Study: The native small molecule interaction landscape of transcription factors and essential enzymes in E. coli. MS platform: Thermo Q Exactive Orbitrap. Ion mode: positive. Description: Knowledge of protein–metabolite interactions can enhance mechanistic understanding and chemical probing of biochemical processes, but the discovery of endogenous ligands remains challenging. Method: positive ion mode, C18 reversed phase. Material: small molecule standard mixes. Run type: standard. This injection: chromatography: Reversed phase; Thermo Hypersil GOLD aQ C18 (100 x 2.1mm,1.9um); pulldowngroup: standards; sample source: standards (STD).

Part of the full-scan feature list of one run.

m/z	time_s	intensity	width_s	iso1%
660.532	443	1.7e5	125	-
693.525	443	1.6e5	58	47
372.347	443	1.6e5	21	28
310.300	443	1.2e5	64	-
903.903	443	1.1e5	18	81
357.354	443	8.9e4	63	-
421.329	443	8.3e4	55	-
624.642	443	6.5e4	13	-
245.230	443	5.9e4	10	-
281.266	443	5.6e4	32	-
269.283	443	5.5e4	33	-
625.381	443	5.1e4	16	-
334.170	443	4.7e4	46	-
291.194	443	4.6e4	38	-
191.179	443	4.4e4	43	-
163.148	443	4.3e4	9	-
591.584	443	4.2e4	7	-
223.133	443	4.1e4	15	-
605.299	444	1.5e5	8	33
567.536	444	6.1e4	14	-
414.299	444	5.9e4	68	-
280.162	444	5.2e4	42	-
453.355	444	4.9e4	35	-
383.204	444	4.7e4	27	-
335.183	444	4.6e4	10	-
221.084	445	2.0e5	5	-
295.103	445	1.9e5	5	-
239.095	445	1.7e5	5	-
225.043	445	1.0e5	6	-
281.050	445	8.2e4	11	-
501.376	445	5.5e4	34	-
531.386	445	5.1e4	38	-
479.482	446	1.8e5	13	47
330.336	446	4.9e4	33	-
267.232	446	4.5e4	93	-
351.305	447	2.3e5	10	-
158.964	447	1.3e5	7	-
942.581	447	1.1e5	4	-
309.326	447	9.4e4	23	-
193.131	447	7.3e4	7	-
